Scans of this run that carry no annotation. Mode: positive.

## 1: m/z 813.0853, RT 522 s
> 10 %: 99.0830 117.0909 175.1335 206.1423 233.1765 234.1749 244.1647 273.1900 331.2148 337.1008 360.2538 389.2508 447.2983 505.3364 561.3550 563.3762 612.4180 621.4213 622.4125 679.4679 719.4874 727.4705 737.4991 804.5599 805.1126 809.5894 810.6282 813.0828

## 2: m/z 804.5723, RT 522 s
> 10 %: 90.9796 99.0826 115.0745 117.0928 175.1344 186.1259 206.1402 215.1440 226.9514 233.1742 244.1649 253.8394 273.1932 331.2255 389.2654 430.9064 447.2847 505.3293 563.3649 621.4285 737.4979 738.5276 745.1816 745.5120 771.5103 772.0242 772.5134 800.5385

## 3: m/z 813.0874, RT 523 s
> 10 %: 99.0797 117.0918 175.1319 186.1235 233.1752 244.1695 389.2564 447.2940 505.3340 563.3832 619.4048 621.4231 677.4454 679.4636 795.5308 810.5986 811.5246 813.0906 | ≤ 10 %: 215.1473 216.1502 226.9454 448.2838 496.8386 728.4954 793.5477 806.0893 808.5367 809.5337

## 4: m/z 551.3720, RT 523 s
> 10 %: 551.3729 | ≤ 10 %: 90.9719 123.0404 184.8907 185.1207 200.1179 215.1422 247.8283 254.2825 298.3521 302.2116 350.0782 409.2869 441.3084 447.2847 496.8260 507.3518 522.0940 537.3482 539.6492 548.4107 549.3655 549.4158

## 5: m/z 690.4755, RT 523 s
> 10 %: 690.4761 | ≤ 10 %: 184.8947 206.1417 226.9236 226.9516 235.1661 252.8767 264.1866 269.8719 273.0418 277.2122 378.8256 378.9185 420.8982 644.9901 662.6366 686.7952 687.1381 687.5076 687.8011 687.9904 688.2399 688.3781 688.4394 688.4956 688.6241 688.7595

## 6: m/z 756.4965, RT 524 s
> 10 %: 754.0200 754.5198 756.4971 | ≤ 10 %: 81.0307 87.0447 99.0828 203.1304 226.9536 337.1061 359.2007 371.2453 445.2285 649.4125 704.4772 704.9769 705.4620 710.4600 710.9881 733.4945 733.9982 734.4178 734.4944 734.9987 753.1339 753.5331 753.5876 754.3689 754.8566

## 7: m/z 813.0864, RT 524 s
> 10 %: 117.0887 175.1330 273.1884 302.7125 313.1994 371.2470 389.2508 447.2931 505.3408 563.3818 564.3803 621.4168 622.4194 679.4595 737.5009 795.5469 796.5542 804.5610 805.5838 810.5278 813.0862 | ≤ 10 %: 115.0772 387.2260 445.2814 561.3661 677.4594 809.6032 811.5604

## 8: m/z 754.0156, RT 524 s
> 10 %: 87.0443 99.0833 226.9593 229.1411 337.1045 365.1369 371.2358 447.9023 532.3226 704.4948 733.4953 733.9943 734.4928 750.5184 751.0284 751.4767 751.5186 751.5441 754.0162 | ≤ 10 %: 81.0297 284.1526 430.3018 531.3203 533.3307 601.4974 705.4571

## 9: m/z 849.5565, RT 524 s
> 10 %: 815.5637 816.0685 816.5601 817.0693 | ≤ 10 %: 158.9624 216.9189 226.9472 284.7999 479.3347 616.4622 666.6602 782.5721 814.5601 815.0563 815.9224 815.9756 816.2266 816.3498 817.5696 818.0795 822.5825 822.9027 823.2320 823.5792 823.9093 845.5761 846.0214 846.5856

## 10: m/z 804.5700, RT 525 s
> 10 %: 87.0453 99.0817 115.0771 117.0910 157.1208 175.1344 186.1244 215.1451 226.9503 233.1769 244.1671 273.1897 302.2100 302.7119 331.2307 360.2519 389.2521 447.2938 505.3372 506.3485 563.3887 621.4221 679.4601 737.4935 744.8380 745.1813 801.0359 801.5492

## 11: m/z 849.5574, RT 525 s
> 10 %: 814.5480 815.5607 816.0614 816.5656 817.0630 | ≤ 10 %: 209.1343 226.9528 270.7108 338.7227 352.8045 388.8365 684.6620 736.3632 746.2093 787.1535 806.5364 815.0715 815.4659 817.5709 822.5576 822.9083 823.2466 823.5524 824.1428 845.0795 846.0656 846.5623 847.3470

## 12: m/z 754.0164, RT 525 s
> 10 %: 87.0436 184.8885 240.1646 313.1927 337.1053 338.1087 341.1932 420.8841 429.2833 475.2867 526.3607 704.4859 704.9723 711.4939 724.4941 733.4921 734.0060 734.4891 735.0059 750.4697 750.5558 750.9963 751.4255 751.5258 751.5718 752.0349 754.0184

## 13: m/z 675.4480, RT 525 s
> 10 %: 121.1016 184.8921 337.1032 365.1351 652.4307 672.6782 673.4805 675.4531 | ≤ 10 %: 82.9479 89.9610 137.1061 158.9604 163.1457 200.9494 200.9897 226.9496 235.1588 295.1818 349.2685 358.2947 365.2152 366.1378 581.4315 657.9608 672.3322 672.5040 672.9597 673.3600

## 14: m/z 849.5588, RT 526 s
> 10 %: 815.5651 816.0665 816.5657 817.0643 | ≤ 10 %: 158.9669 184.8931 216.9200 684.6475 744.8533 808.0076 814.5627 815.0646 815.4680 815.8088 816.3496 817.5170 817.5697 822.5768 822.9152 823.2507 823.5936 845.5621 845.6334 846.5912 847.0558 847.4783 847.5781 849.5558

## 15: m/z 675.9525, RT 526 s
> 10 %: 158.9641 226.9520 337.1060 365.1380 366.1448 652.4511 663.4594 673.4635 675.9510 | ≤ 10 %: 81.0303 168.0782 200.9597 206.1529 216.9209 284.8169 352.9048 365.0701 537.4871 631.4136 640.9692 652.9484 653.4601 672.2646 672.5238 672.9736 673.2789 673.5314 673.9760

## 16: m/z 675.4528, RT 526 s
> 10 %: 337.1057 365.1362 672.9708 675.4518 | ≤ 10 %: 80.9478 157.1279 200.9496 206.1371 226.9501 336.9233 338.1064 366.1440 429.2899 472.9059 474.2986 580.7957 602.3976 617.4012 631.3961 637.4310 652.4484 652.9467 661.1913 668.1252 672.4598 672.5319 673.4717 673.5291

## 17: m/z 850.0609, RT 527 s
> 10 %: 814.5569 815.5614 816.0651 816.5707 817.0701 | ≤ 10 %: 184.8887 226.9540 313.1978 456.8356 666.6381 746.5320 778.0539 783.5901 807.9849 814.4549 815.0608 815.3384 815.4620 816.1675 816.4348 816.4814 817.5714 818.0908 823.2537 846.0478 846.5649 847.5738 850.0629

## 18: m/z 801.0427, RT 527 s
> 10 %: 99.0800 117.0917 157.1238 186.1237 215.1485 226.9541 244.1696 273.1907 302.2101 313.1986 371.2441 389.2586 445.2768 447.2940 505.3381 561.3568 563.3709 619.4160 621.4208 679.4644 680.4695 737.4973 738.4986 745.1783 745.8470 777.5406 795.5524 801.0384

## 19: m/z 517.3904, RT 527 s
> 10 %: 226.9529 233.1161 334.9408 515.3571 515.4058 | ≤ 10 %: 90.9768 107.9679 123.1188 128.9557 177.0140 184.8897 204.9115 216.9288 235.1269 242.9290 243.8775 251.1304 261.1263 320.8536 327.8510 337.0980 347.0223 385.8072 388.8479 428.8489 446.8270 450.9849 503.2645

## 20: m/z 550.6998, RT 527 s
> 10 %: 162.9103 244.1648 247.8332 298.3503 311.3011 337.0987 409.7650 445.2679 446.2774 447.2858 505.3287 512.2958 532.7981 546.5582 547.3755 550.7032

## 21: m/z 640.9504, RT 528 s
> 10 %: 87.0435 184.8942 226.9545 313.2005 325.1917 326.2055 337.1052 337.2155 505.8620 623.3807 637.1691 637.9618 638.7783 639.3976 640.9454 | ≤ 10 %: 121.0954 182.1282 200.1274 202.1870 204.9694 243.9407 283.2634 303.1405 319.0789 357.2765 438.9825 611.8885 637.4313

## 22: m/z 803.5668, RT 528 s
> 10 %: 117.0907 157.1212 175.1348 186.1239 215.1479 244.1665 273.1893 302.2103 505.3401 621.4237 737.5074 777.5305 778.0361 795.5509 800.5390 801.0407 801.5389 802.0477 | ≤ 10 %: 99.0797 226.9520 233.1741 331.2287 360.2562 389.2490 447.2960 563.3785 679.4548 799.5186

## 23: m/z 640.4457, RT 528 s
> 10 %: 325.1977 337.1071 640.4479 | ≤ 10 %: 101.0718 115.1094 133.0861 158.9700 173.1574 200.9512 244.8589 254.0865 272.1950 301.1059 326.2091 331.1502 336.9242 340.7395 385.2375 616.6856 617.9153 621.2412 622.7019 637.0958 637.1958 637.9731 638.4230 638.4810 638.5215

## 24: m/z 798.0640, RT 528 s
> 10 %: 83.9714 87.0423 108.0859 115.0785 117.0907 157.1211 158.9662 175.1362 184.8877 226.9524 252.8763 365.1137 471.2827 621.4167 736.8848 737.4922 745.5357 749.5313 777.5333 778.0320 778.5287 794.0329 794.5221 795.0335 795.5405 795.6091 796.5627 798.0692

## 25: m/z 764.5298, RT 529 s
> 10 %: 81.0352 101.0707 184.8868 193.1266 216.9291 226.9535 284.9102 337.1028 351.2297 352.7988 362.9190 467.3080 563.3779 624.8463 728.4914 744.2204 744.8433 745.1807 745.5109 745.8536 761.1696 761.4644 761.5078 761.8578 762.0450 762.5212 762.8527 762.9717

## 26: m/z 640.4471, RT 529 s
> 10 %: 640.4443 | ≤ 10 %: 117.0913 149.0600 184.8852 185.1290 200.9505 212.1205 226.9412 231.1980 275.1892 299.1768 301.2189 301.7114 325.1954 326.1954 337.1053 343.2284 346.2017 360.1796 429.2787 616.8815 617.4704 636.9096 637.1880 637.4482 637.5946 637.9341 638.4478

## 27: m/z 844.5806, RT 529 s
> 10 %: 226.9448 365.1368 366.1370 815.5598 816.0574 816.5628 822.2319 822.5715 840.9111 841.2101 841.5752 841.9019 844.5814 | ≤ 10 %: 184.8876 361.2505 429.2874 756.4927 757.4338 814.5305 820.5352 822.9114 830.9252 840.5345 840.5886 841.2609 842.0734 842.2592 842.6032

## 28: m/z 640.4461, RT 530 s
> 10 %: 640.4454 | ≤ 10 %: 81.0328 115.0174 173.1553 174.1560 214.1580 226.9510 231.1951 243.1830 272.1956 325.2013 337.1064 344.8909 365.1334 568.7794 579.4064 623.4135 626.1495 630.8909 636.6910 637.1735 637.2151 637.4343 637.6712 637.9562 638.4710 638.9233

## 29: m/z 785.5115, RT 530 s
> 10 %: 783.0397 783.5536 785.5135 | ≤ 10 %: 87.0432 158.9652 198.0862 203.1285 226.9521 229.1408 243.9415 270.1742 365.1294 417.2374 515.8951 720.4872 756.9820 762.5023 763.0073 763.4954 763.8636 764.1960 764.5056 764.8620 765.5198 782.8415 783.1581 783.2087 783.4649

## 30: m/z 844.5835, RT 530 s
> 10 %: 365.1391 815.5637 822.5698 841.2325 841.5738 841.9117 844.5794 | ≤ 10 %: 90.9779 117.0902 184.8913 203.1310 216.9218 226.9528 404.7762 710.4933 805.9974 815.0618 816.0563 816.5568 816.6388 817.0544 822.2333 822.9170 840.5948 840.9035 842.0968 842.2543 842.6054

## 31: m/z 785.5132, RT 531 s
> 10 %: 783.0372 783.5356 785.5150 | ≤ 10 %: 87.0451 185.8952 203.1306 226.9495 229.1467 261.1673 287.1861 337.1006 357.1894 365.1343 472.8990 647.3990 744.8491 756.4987 762.5211 763.0100 763.5291 763.8450 764.1882 764.5241 764.8264 764.8613 765.5206 781.5375 782.5410

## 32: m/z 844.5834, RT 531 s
> 10 %: 844.5813 | ≤ 10 %: 117.0937 216.9229 226.9498 329.1995 365.1431 366.1392 621.4112 645.3177 679.4513 769.7110 814.5642 815.5655 816.0626 816.5602 822.1680 822.2281 822.5646 822.9052 840.8903 841.1132 841.2326 841.5823 841.7089 841.9140 842.1111 842.2525 842.5923

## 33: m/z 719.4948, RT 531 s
> 10 %: 719.4922 | ≤ 10 %: 99.0824 138.9015 166.9071 175.1097 184.8932 185.8898 207.1460 215.1482 226.9386 226.9555 264.1855 320.8643 361.3059 394.8790 403.2319 448.8003 469.3071 496.4121 573.4114 587.9403 675.2758 690.6451 707.4824 715.4100 717.2382 717.4835 717.5571

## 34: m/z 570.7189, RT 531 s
> 10 %: 570.7195 | ≤ 10 %: 81.0322 99.0080 99.0437 141.1362 184.8912 193.1407 200.9503 219.1279 235.1918 247.8355 267.1745 283.2667 365.1368 379.9202 447.2999 468.3085 492.9237 506.8239 531.8958 551.6559 568.5336

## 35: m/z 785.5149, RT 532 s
> 10 %: 783.0337 783.5390 785.5165 | ≤ 10 %: 87.0449 158.9634 226.9500 313.2080 319.2084 341.1996 365.1429 371.2409 475.2898 591.3660 710.4702 733.4825 739.8340 745.1873 762.4998 763.0131 763.5112 763.8804 764.1933 764.5211 764.8596 765.4863 781.5399 782.0623 783.8738

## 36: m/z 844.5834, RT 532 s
> 10 %: 844.5830 | ≤ 10 %: 87.0449 115.0769 175.1316 226.9512 244.1662 331.2036 365.1401 379.9304 389.2494 563.3699 680.4627 737.4984 815.5583 816.0563 822.2214 822.5641 822.8975 823.2623 835.0652 840.9066 841.2289 841.5728 841.9157 842.1031 842.2527 842.6099 842.9586

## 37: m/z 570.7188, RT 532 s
> 10 %: 568.5478 570.7180 | ≤ 10 %: 117.0904 157.1241 175.1329 182.1922 200.9485 238.2182 244.1682 293.7271 314.2019 337.1057 350.2237 367.1592 485.9995 487.3102 500.3994 533.6348 545.3652 564.3923 567.4631 567.6360 568.3815 568.8618

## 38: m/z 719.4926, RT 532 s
> 10 %: 719.4948 | ≤ 10 %: 175.1346 177.1183 183.1265 226.9543 235.1635 252.8771 264.1927 277.1482 337.1133 346.2030 365.1461 378.8210 419.2526 467.3095 522.5105 582.7946 698.4688 699.5873 704.9622 715.5060 715.5459 716.5032 716.5447 716.5768 717.4988 717.5446 717.8687

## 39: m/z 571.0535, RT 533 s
> 10 %: 571.0544 | ≤ 10 %: 117.0912 123.0824 158.9604 160.9717 226.9561 256.1683 296.9899 305.8755 306.2065 331.2099 336.9376 365.1321 389.2523 447.2986 458.3322 496.2961 545.8551 566.7214 567.8276 568.5557 568.9225 569.3161 569.5468

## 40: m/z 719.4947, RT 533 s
> 10 %: 719.4939 | ≤ 10 %: 157.1239 175.9565 179.8466 184.8860 189.0554 216.9200 226.9496 244.1511 252.8745 287.1822 293.0010 345.2444 380.9347 419.2514 486.8006 487.3365 488.3199 517.0215 572.3381 584.7448 680.4799 698.4653 716.5347 716.6017 717.0237 717.4892 717.5897

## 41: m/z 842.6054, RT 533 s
> 10 %: 115.0766 117.0905 175.1315 226.9510 233.1776 362.9189 369.2620 389.2564 447.2976 505.3341 563.3806 566.8867 621.4210 822.5698 822.9034 823.2386 839.5456 839.6219 840.2631 840.5795 840.8807 842.6049 | ≤ 10 %: 837.6495

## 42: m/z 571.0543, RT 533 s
> 10 %: 571.0556 | ≤ 10 %: 81.0312 117.0919 164.9282 186.1228 200.9504 215.1463 244.1674 247.8310 261.1039 273.1736 313.1859 336.9268 337.1082 387.7966 409.2708 567.8644 568.4299 568.5537 569.3707

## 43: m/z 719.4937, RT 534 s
> 10 %: 719.4961 | ≤ 10 %: 81.0292 101.0977 117.0950 140.0702 157.1218 177.1192 206.1372 226.9538 235.1595 243.9397 252.8829 264.1822 293.2158 302.1892 321.8767 339.8505 345.2383 447.2980 502.6676 554.2392 572.1666 639.4388 699.4740 716.5257 717.0096 717.0582 717.5246

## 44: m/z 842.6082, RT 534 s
> 10 %: 157.1038 186.1279 226.9511 244.1652 273.1790 291.2142 313.1989 331.2019 362.9238 365.1313 389.2498 447.2919 448.3002 505.3329 563.3818 621.4213 679.4576 737.5110 795.5445 822.5704 822.9067 823.2283 839.5652 840.5758 840.9053 842.6016 | ≤ 10 %: 117.0906 184.8885

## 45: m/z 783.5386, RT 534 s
> 10 %: 87.0455 158.9643 184.8904 200.9512 226.9522 248.1296 365.1307 706.4442 733.4941 740.0148 749.4727 762.5154 763.0164 763.5143 763.8431 764.0247 764.1812 764.5165 764.8630 783.5410 | ≤ 10 %: 99.0821 647.4205 681.9873 706.5872 779.4725 779.5236 781.5845 781.9936

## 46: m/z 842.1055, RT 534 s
> 10 %: 117.0921 175.1339 226.9543 233.1739 273.1898 389.2525 447.2937 505.3384 563.3782 621.4153 679.4588 737.5034 842.1074 | ≤ 10 %: 186.1255 244.1622 302.2118 430.9146 487.3236 619.4011 622.4155 677.4550 822.5562 834.0822 839.6006 839.6531 840.5605

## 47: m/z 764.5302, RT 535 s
> 10 %: 226.9532 745.1761 762.5405 762.8878 764.5274 | ≤ 10 %: 87.0459 99.0820 101.0732 117.0923 160.1195 175.1323 184.8939 284.8145 306.2061 337.1090 344.9011 353.8002 409.2630 467.3097 728.4943 737.4992 744.7655 744.8669 745.5039 760.9669 761.5149 762.1974 762.5942

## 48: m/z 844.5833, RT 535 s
> 10 %: 844.5831 | ≤ 10 %: 117.0909 175.1332 273.1893 389.2472 447.2936 505.3354 563.3805 621.4213 679.4588 737.4984 822.5787 822.9190 833.5871 840.9032 841.2410 841.5773 841.9086 842.1053 842.2440 842.6027

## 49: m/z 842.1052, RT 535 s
> 10 %: 99.0822 117.0915 157.1210 175.1355 226.9533 271.1497 273.1816 389.2582 447.2956 505.3359 561.3602 563.3806 564.3719 621.4158 622.4228 679.4588 680.4579 735.4880 737.5098 738.5204 777.5239 795.5231 822.5607 834.5939 842.1099 | ≤ 10 %: 793.5399

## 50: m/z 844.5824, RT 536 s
> 10 %: 844.5833 | ≤ 10 %: 117.0918 447.2913 505.3345 563.3800 621.4180 737.4985 841.2292 841.5896 841.9103 842.1060 842.2491 842.6071

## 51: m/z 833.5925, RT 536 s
> 10 %: 99.0798 101.0957 115.0748 117.0913 157.1057 157.1237 175.1310 186.1245 215.1437 226.9526 244.1674 273.1904 302.2117 302.7107 331.2255 360.2427 389.2535 447.2949 505.3372 563.3702 621.4238 679.4570 737.5018 795.5369 829.5623 830.0579 830.5647 831.0825

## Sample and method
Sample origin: Homo sapiens
Mass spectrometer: maXis
Study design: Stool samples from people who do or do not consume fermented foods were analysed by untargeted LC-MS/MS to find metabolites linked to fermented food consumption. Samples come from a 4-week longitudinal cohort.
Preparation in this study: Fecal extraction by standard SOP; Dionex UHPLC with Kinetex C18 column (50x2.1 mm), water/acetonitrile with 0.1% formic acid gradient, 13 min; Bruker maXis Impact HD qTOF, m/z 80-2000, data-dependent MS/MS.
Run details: material: feces
Dataset: Danone fermentation study
Keywords: fecal, fermentation, fermented foods
